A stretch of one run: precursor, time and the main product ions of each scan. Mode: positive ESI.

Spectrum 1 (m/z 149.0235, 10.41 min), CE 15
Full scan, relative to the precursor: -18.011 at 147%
77.0069 → 668
88.0943 → 999
116.9994 → 691
131.0134 → 960
149.0245 → 585

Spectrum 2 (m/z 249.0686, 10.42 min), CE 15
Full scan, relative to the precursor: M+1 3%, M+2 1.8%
70.0644 → 441
100.0742 → 349
113.1058 → 999
122.0955 → 441
133.0313 → 384
134.9904 → 651
136.0966 → 790
155.1137 → 441
156.1418 → 441
204.0311 → 372
214.9740 → 953
238.1027 → 395

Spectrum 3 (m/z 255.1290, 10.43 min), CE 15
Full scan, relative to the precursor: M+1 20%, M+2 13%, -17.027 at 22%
78.9847 → 270
82.0645 → 180
87.9477 → 139
111.0900 → 278
113.1051 → 257
130.0260 → 125
133.0338 → 146
136.0836 → 94
137.9691 → 101
138.9495 → 788
139.9495 → 149
154.1328 → 122
156.9571 → 298
158.0923 → 366
159.8531 → 98
161.0471 → 122
164.0711 → 81
178.0463 → 98
199.7691 → 186
202.0833 → 999
203.0848 → 81
203.7569 → 132
205.1715 → 88
212.0922 → 108
219.0046 → 85
246.1169 → 108
252.8974 → 169
255.1316 → 159

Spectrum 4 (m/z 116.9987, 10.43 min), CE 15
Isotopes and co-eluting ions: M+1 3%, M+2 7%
51.3586 → 999
52.1176 → 267
52.1713 → 431
60.4764 → 525
84.1437 → 423
98.5701 → 626
116.9988 → 457

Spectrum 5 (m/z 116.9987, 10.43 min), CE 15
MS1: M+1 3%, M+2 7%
108.1243 → 999

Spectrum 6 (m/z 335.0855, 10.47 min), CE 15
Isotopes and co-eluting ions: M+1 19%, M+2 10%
81.0694 → 61
116.9975 → 56
122.9552 → 383
136.9724 → 63
138.9490 → 999
139.9483 → 157
140.9649 → 91
156.9596 → 189
157.9577 → 55
159.0438 → 82
162.9832 → 183
164.9612 → 195
166.9421 → 77
166.9593 → 82
175.9842 → 47
176.9614 → 78
176.9990 → 53
190.9792 → 201
194.9733 → 85
200.9964 → 156
202.9736 → 70
219.0080 → 567
220.0108 → 127
220.9866 → 53
261.0511 → 387
262.0574 → 66
321.1353 → 132
335.0889 → 52

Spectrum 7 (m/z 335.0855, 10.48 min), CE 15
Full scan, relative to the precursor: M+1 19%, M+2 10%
78.9867 → 85
79.0552 → 345
122.9546 → 522
131.0141 → 153
138.9485 → 999
139.9473 → 169
140.9656 → 183
146.9535 → 192
147.9881 → 95
156.9590 → 323
159.0429 → 287
162.9847 → 144
164.9626 → 441
176.9989 → 176
180.9914 → 117
190.9781 → 450
192.9605 → 88
194.9703 → 97
194.9752 → 141
200.9994 → 212
202.9785 → 155
219.0077 → 707
220.0047 → 89
221.0073 → 113
261.0533 → 581
262.0512 → 95
291.1307 → 110
321.1385 → 98

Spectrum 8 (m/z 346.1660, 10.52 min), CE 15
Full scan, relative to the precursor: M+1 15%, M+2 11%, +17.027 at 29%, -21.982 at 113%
81.0679 → 91
98.0937 → 63
107.0571 → 63
120.0442 → 60
122.9551 → 286
123.9574 → 60
125.0919 → 76
126.9024 → 53
136.0859 → 79
137.1057 → 99
138.9471 → 204
138.9509 → 257
143.0727 → 53
146.9561 → 83
149.1059 → 60
151.1081 → 226
152.9655 → 63
162.9831 → 238
162.9873 → 119
165.1212 → 79
189.0010 → 70
190.9762 → 178
200.9971 → 85
219.0083 → 155
261.0547 → 343
288.1674 → 63
328.1580 → 170
346.1678 → 999

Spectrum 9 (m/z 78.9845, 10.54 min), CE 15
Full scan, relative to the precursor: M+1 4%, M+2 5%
63.7476 → 717
64.3888 → 999

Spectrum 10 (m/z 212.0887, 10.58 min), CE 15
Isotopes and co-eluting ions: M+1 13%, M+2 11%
78.9838 → 195
97.0755 → 95
104.9464 → 120
111.0898 → 226
115.0452 → 268
120.9365 → 195
123.9529 → 189
130.1304 → 268
132.0423 → 91
138.9489 → 488
140.9656 → 999
158.0713 → 140
166.1327 → 152
170.0666 → 213
176.0685 → 122
194.1241 → 219
198.1011 → 177
203.0830 → 85

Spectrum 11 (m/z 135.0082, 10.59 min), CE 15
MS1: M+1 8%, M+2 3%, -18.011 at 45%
63.0243 → 221
78.9869 → 999
82.1184 → 378
111.0462 → 190
111.9788 → 520

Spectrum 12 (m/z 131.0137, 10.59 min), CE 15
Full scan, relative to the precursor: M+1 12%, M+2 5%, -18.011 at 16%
85.0748 → 999
131.0172 → 545

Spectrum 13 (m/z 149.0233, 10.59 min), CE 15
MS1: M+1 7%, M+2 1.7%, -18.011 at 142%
78.9848 → 914
92.9998 → 890
125.0248 → 999
132.9957 → 621

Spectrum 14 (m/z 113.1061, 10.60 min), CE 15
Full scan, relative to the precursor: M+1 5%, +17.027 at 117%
62.9920 → 999

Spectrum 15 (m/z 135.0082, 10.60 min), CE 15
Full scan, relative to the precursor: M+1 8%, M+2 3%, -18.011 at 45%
78.9840 → 999
104.9993 → 243

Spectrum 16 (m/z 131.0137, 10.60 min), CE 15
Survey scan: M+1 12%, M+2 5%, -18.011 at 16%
51.8221 → 999
60.9755 → 374
64.6686 → 323
105.6133 → 239
107.0122 → 211
131.0139 → 295

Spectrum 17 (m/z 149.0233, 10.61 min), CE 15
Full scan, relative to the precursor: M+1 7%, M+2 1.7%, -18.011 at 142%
86.9888 → 441
107.0141 → 646
113.0033 → 999
119.0137 → 676

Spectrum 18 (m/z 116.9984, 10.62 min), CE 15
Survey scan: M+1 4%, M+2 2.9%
72.2184 → 999

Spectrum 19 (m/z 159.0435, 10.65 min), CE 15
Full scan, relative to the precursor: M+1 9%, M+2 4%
63.0784 → 193
71.0486 → 379
73.0307 → 177
73.1082 → 242
76.0508 → 346
78.9851 → 153
81.0689 → 113
86.9900 → 242
88.0259 → 637
97.0088 → 346
101.0043 → 999
103.0230 → 306
105.0007 → 500
112.0644 → 226
116.9986 → 910
123.8902 → 161
129.0131 → 161
129.0339 → 500
130.0335 → 161
131.0136 → 370
136.1141 → 177
141.0611 → 161
147.0395 → 226

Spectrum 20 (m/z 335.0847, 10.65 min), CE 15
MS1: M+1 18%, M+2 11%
78.9850 → 136
81.0690 → 112
116.9976 → 115
122.9529 → 130
122.9572 → 141
124.9543 → 65
131.0155 → 72
138.9487 → 999
139.9472 → 65
140.9491 → 67
140.9650 → 117
156.9586 → 208
159.0429 → 198
162.9841 → 299
164.9623 → 209
164.9819 → 76
180.9913 → 105
182.9873 → 68
190.9773 → 176
194.9715 → 109
200.9971 → 199
202.9801 → 58
219.0090 → 579
220.0079 → 87
220.9891 → 128
261.0521 → 469
261.0588 → 131
262.0464 → 65

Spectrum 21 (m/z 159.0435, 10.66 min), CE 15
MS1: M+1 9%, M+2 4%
62.9906 → 471
62.9934 → 270
64.9870 → 348
77.0390 → 250
78.9829 → 212
79.9843 → 187
87.0255 → 152
96.9958 → 214
97.0093 → 196
101.0025 → 547
101.0076 → 142
103.0191 → 321
106.9792 → 339
111.0275 → 170
113.0030 → 460
113.1032 → 231
115.0183 → 384
116.9993 → 990
117.9978 → 161
129.0321 → 294
131.0142 → 999
131.0498 → 161
133.0287 → 187
135.0123 → 241
141.0368 → 306
145.0217 → 196
149.0249 → 268
159.0401 → 544

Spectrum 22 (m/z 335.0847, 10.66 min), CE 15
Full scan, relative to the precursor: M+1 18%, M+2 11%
78.9846 → 165
79.0541 → 138
122.9550 → 423
136.9678 → 81
138.9495 → 999
140.9643 → 147
146.9536 → 82
156.9594 → 355
159.0427 → 390
160.0462 → 84
162.9859 → 200
164.9632 → 435
165.9606 → 78
178.9767 → 96
190.9780 → 358
191.9756 → 87
194.9725 → 98
200.9980 → 472
202.0813 → 83
202.9767 → 125
219.0068 → 659
220.0062 → 106
220.0109 → 95
220.9869 → 104
261.0520 → 593
262.0541 → 108
263.0491 → 115
321.1303 → 122

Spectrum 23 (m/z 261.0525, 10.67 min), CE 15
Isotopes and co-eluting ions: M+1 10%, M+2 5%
85.0735 → 151
87.0900 → 270
97.0752 → 249
104.9449 → 887
107.0593 → 314
122.9549 → 411
124.9495 → 206
128.0894 → 312
134.0288 → 292
138.9463 → 379
140.9521 → 216
146.9891 → 999
147.9574 → 346
149.1576 → 390
154.9832 → 281
156.9594 → 248
162.9874 → 184
164.9611 → 194
164.9667 → 151
166.9758 → 379
180.1412 → 162
188.9966 → 281
190.9759 → 195
200.9940 → 292
201.0032 → 180
211.0584 → 195
244.1598 → 206
245.1383 → 206

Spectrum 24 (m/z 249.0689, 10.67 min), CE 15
100.0742 → 562
105.0035 → 230
113.1033 → 999
113.1078 → 283
139.0830 → 317
187.1429 → 287
206.1624 → 259
233.0790 → 288
238.1082 → 375

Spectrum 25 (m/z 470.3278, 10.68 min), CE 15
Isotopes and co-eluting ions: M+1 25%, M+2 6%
99.0552 → 118
113.1053 → 112
130.1331 → 221
154.1277 → 112
173.1703 → 136
222.0504 → 103
238.1014 → 174
240.1020 → 100
245.1281 → 163
255.1305 → 103
281.1489 → 206
303.7805 → 118
304.9642 → 115
305.9102 → 115
307.1541 → 180
319.8735 → 157
324.1832 → 201
358.7008 → 106
367.2205 → 104
384.2413 → 145
405.4073 → 130
452.2591 → 154
452.2950 → 115
452.3128 → 118
455.8608 → 180
461.8412 → 177
464.8256 → 154
470.3273 → 999

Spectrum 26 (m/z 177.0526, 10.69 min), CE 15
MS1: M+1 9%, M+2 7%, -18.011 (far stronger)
62.9903 → 491
63.9899 → 222
77.0044 → 137
78.9831 → 97
78.9867 → 138
79.0544 → 149
80.9811 → 213
89.0041 → 111
97.0124 → 337
101.0027 → 263
103.0180 → 158
105.0003 → 192
107.0144 → 175
113.0034 → 286
116.9973 → 371
118.0001 → 115
127.0846 → 84
129.0327 → 218
129.0385 → 71
131.0146 → 538
133.0287 → 166
135.0108 → 73
140.9137 → 81
141.0312 → 94
159.0439 → 999
160.0359 → 140
160.0435 → 199

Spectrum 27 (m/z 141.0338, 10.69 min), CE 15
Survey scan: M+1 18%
97.0088 → 999

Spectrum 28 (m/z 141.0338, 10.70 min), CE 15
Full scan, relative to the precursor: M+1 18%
57.0337 → 899
101.0033 → 699
113.0056 → 866
127.0156 → 999

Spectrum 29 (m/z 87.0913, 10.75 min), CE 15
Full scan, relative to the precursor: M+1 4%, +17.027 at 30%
51.7460 → 773
70.5576 → 999

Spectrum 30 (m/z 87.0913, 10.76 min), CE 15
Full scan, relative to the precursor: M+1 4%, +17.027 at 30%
66.7623 → 999

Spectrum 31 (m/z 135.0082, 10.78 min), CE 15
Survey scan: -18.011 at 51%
62.9920 → 999
64.9876 → 233
135.0072 → 416

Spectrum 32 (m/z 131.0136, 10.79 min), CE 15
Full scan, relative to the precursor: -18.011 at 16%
78.9847 → 703
101.1769 → 999
116.9993 → 679

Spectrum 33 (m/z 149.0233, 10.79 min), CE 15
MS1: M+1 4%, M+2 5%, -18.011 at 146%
77.0045 → 999
91.0520 → 570
92.9981 → 537
131.0122 → 750

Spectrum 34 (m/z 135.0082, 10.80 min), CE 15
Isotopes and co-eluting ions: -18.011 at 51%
135.0111 → 999

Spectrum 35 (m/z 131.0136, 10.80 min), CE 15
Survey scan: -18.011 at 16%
62.9913 → 507
113.0033 → 535
113.1055 → 666
116.9990 → 999
131.0147 → 458

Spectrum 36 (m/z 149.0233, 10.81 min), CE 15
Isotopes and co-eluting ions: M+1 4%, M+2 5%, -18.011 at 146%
62.9897 → 874
77.0045 → 999
121.0287 → 874

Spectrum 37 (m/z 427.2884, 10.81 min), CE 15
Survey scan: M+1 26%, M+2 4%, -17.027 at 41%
70.0647 → 130
78.9848 → 163
112.0988 → 121
116.9984 → 115
119.0173 → 157
137.0047 → 121
141.0824 → 210
145.0298 → 165
151.1113 → 260
154.1300 → 139
156.1469 → 266
200.9318 → 177
202.0804 → 172
203.0872 → 171
238.1037 → 771
240.1088 → 124
265.1386 → 115
274.9550 → 121
281.1469 → 443
283.1401 → 163
324.1881 → 157
325.1906 → 204
351.2934 → 269
390.2794 → 210
393.7069 → 154
410.2667 → 129
419.8199 → 148
427.2887 → 999

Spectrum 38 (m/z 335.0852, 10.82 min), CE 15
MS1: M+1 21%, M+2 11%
78.9852 → 77
79.0532 → 69
122.9538 → 261
126.0761 → 60
138.9490 → 999
140.9441 → 94
140.9651 → 67
141.0342 → 50
146.9520 → 74
146.9931 → 61
156.9586 → 383
159.0422 → 150
159.0466 → 132
162.9831 → 151
164.9628 → 241
166.9599 → 59
182.9888 → 69
190.9785 → 121
194.9722 → 93
200.9982 → 174
202.9780 → 74
219.0074 → 467
220.0079 → 166
261.0348 → 68
261.0527 → 330
262.0508 → 117
263.0491 → 94
291.1289 → 53

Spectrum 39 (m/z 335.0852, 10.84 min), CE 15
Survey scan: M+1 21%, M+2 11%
79.0531 → 71
122.9546 → 262
138.9483 → 999
139.9460 → 86
140.9440 → 79
140.9626 → 116
146.9520 → 72
148.9671 → 89
156.9582 → 399
159.0436 → 268
162.9828 → 145
162.9873 → 97
164.9623 → 287
172.9681 → 110
180.9945 → 85
182.9889 → 123
188.9987 → 88
190.9763 → 378
194.9723 → 191
200.9946 → 159
200.9989 → 145
202.9764 → 119
203.9772 → 83
219.0072 → 585
220.9827 → 102
242.2280 → 79
261.0540 → 418
262.0536 → 165

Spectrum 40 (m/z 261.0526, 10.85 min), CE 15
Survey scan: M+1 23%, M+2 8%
52.0199 → 283
54.9221 → 327
65.0625 → 371
75.0259 → 221
77.0378 → 300
87.8635 → 416
97.0740 → 186
99.0927 → 292
100.0763 → 254
104.9468 → 221
110.9856 → 186
122.9552 → 317
122.9592 → 215
138.9489 → 725
141.0361 → 203
147.9550 → 195
154.1760 → 318
162.9843 → 340
164.9620 → 999
176.9677 → 362
189.0011 → 239
200.9938 → 177
217.8061 → 318
222.0376 → 389
227.7981 → 318
236.1015 → 300
251.7767 → 256
251.8687 → 221

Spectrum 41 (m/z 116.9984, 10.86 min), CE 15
109.4789 → 999
114.1189 → 817

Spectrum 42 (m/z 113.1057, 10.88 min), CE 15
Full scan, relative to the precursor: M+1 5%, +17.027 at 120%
84.0820 → 999

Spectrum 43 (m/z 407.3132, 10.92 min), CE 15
97.0746 → 503
100.0769 → 673
111.0924 → 825
112.0998 → 977
113.1039 → 858
125.1072 → 901
138.1128 → 641
166.9205 → 641
207.2636 → 695
219.1129 → 999
220.8700 → 630
222.0970 → 662
259.2584 → 858
279.1273 → 716
282.1512 → 727
287.2109 → 608
307.1594 → 737
321.1371 → 586
324.1862 → 565
328.3014 → 532
334.1677 → 488
349.7352 → 641
370.6968 → 695
388.2650 → 521
391.2209 → 574
391.2293 → 534
398.3070 → 500
407.3133 → 944

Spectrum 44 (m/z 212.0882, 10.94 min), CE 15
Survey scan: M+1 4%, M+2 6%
56.0499 → 226
78.9835 → 283
78.9925 → 203
82.0639 → 324
96.0670 → 324
97.0743 → 189
98.0761 → 189
106.0463 → 374
122.9526 → 999
126.0991 → 216
128.1165 → 203
131.0164 → 405
138.9489 → 580
140.9656 → 338
145.8439 → 267
156.9538 → 243
177.0661 → 351
184.0864 → 243

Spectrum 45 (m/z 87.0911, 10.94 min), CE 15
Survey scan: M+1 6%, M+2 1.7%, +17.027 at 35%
86.3391 → 999

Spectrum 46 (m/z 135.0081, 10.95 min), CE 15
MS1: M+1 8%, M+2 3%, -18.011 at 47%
62.9920 → 333
78.9866 → 296
96.1174 → 423
121.0767 → 999
135.0103 → 314

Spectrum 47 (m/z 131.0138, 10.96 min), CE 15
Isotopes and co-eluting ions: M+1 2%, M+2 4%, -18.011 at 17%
78.9595 → 999

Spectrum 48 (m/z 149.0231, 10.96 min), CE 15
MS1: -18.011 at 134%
77.0057 → 200
78.9824 → 253
86.0580 → 240
92.9995 → 999

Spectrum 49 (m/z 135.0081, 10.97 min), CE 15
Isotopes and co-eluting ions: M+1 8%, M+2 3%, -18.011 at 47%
78.9836 → 790
79.1078 → 999
80.9823 → 388
109.5144 → 418

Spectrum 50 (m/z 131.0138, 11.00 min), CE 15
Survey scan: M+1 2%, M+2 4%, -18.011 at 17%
58.2689 → 999
63.0493 → 514
78.9848 → 433

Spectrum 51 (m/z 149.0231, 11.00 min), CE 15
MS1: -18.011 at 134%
93.0008 → 500
93.8978 → 999
109.0139 → 785
120.0113 → 999
133.9934 → 592

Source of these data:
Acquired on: Waters SYNAPT G2-S
